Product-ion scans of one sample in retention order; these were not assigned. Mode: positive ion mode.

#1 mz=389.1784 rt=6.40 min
159.0801, 24 / 187.0729, 21 / 197.0979, 27 / 199.1094, 26 / 211.1127, 26 / 255.1080, 27 / 269.1213, 27 / 293.1487, 32 / 311.1636, 26 / 329.1728, 100

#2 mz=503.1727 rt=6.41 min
85.0296, 21 / 137.0599, 100 / 161.0590, 15 / 175.0779, 65 / 199.0800, 27 / 279.1001, 19 / 291.1048, 18 / 292.1103, 14 / 311.1255, 50 / 323.1253, 45

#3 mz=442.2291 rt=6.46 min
255.1002, 14 / 293.1566, 14 / 311.1637, 93 / 312.1681, 25 / 329.1736, 49 / 371.1826, 12 / 389.1941, 100 / 390.2004, 23 / 407.2066, 94 / 408.2089, 22

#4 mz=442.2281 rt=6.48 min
267.1653, 12 / 293.1511, 12 / 311.1632, 50 / 312.1702, 16 / 329.1728, 41 / 330.1846, 12 / 389.1952, 100 / 390.2007, 27 / 407.2069, 80 / 408.2072, 22

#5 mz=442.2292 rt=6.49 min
243.1057, 13 / 293.1502, 13 / 311.1634, 61 / 329.1728, 36 / 347.1882, 12 / 371.1896, 13 / 389.1956, 100 / 390.2001, 23 / 407.2079, 84 / 408.2097, 19

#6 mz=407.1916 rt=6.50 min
241.0829, 23 / 253.1236, 19 / 255.1006, 24 / 293.1529, 23 / 311.1666, 51 / 312.1706, 18 / 329.1744, 100 / 330.1779, 23 / 389.1969, 59 / 390.1954, 18

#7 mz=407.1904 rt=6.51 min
241.0854, 20 / 255.1002, 21 / 269.1180, 26 / 293.1541, 21 / 311.1630, 53 / 312.1665, 18 / 329.1750, 100 / 347.1812, 26 / 389.1959, 52 / 390.1971, 18

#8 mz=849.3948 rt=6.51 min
311.1644, 7 / 329.1736, 7 / 333.1255, 5 / 347.1823, 11 / 372.1972, 3 / 389.1940, 100 / 390.2001, 22 / 407.2059, 98 / 408.2040, 28 / 409.2104, 4

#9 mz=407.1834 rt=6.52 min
241.0848, 30 / 255.1015, 24 / 265.1547, 24 / 293.1543, 38 / 311.1620, 71 / 329.1750, 100 / 330.1835, 25 / 347.1855, 30 / 389.1970, 65 / 390.1976, 26

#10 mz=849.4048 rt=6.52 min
311.1646, 5 / 312.1592, 4 / 329.1796, 4 / 333.1249, 4 / 389.1915, 100 / 390.2028, 21 / 391.1902, 4 / 391.2267, 4 / 407.2065, 89 / 408.2137, 19

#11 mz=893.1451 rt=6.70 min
271.0610, 5 / 347.1819, 5 / 447.0942, 100 / 447.1608, 19 / 448.0956, 25 / 449.1288, 12 / 775.6088, 6

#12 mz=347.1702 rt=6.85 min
171.0817, 9 / 197.0914, 13 / 225.1256, 13 / 227.0924, 11 / 243.1026, 10 / 253.1270, 8 / 255.1006, 12 / 273.1102, 100 / 274.1177, 23 / 329.1741, 14

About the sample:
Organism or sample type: Eremophila scoparia
Mass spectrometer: micrOTOF-Q II
Material: leaf extract
Phylogenetic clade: h14
Setting: eremean
Study: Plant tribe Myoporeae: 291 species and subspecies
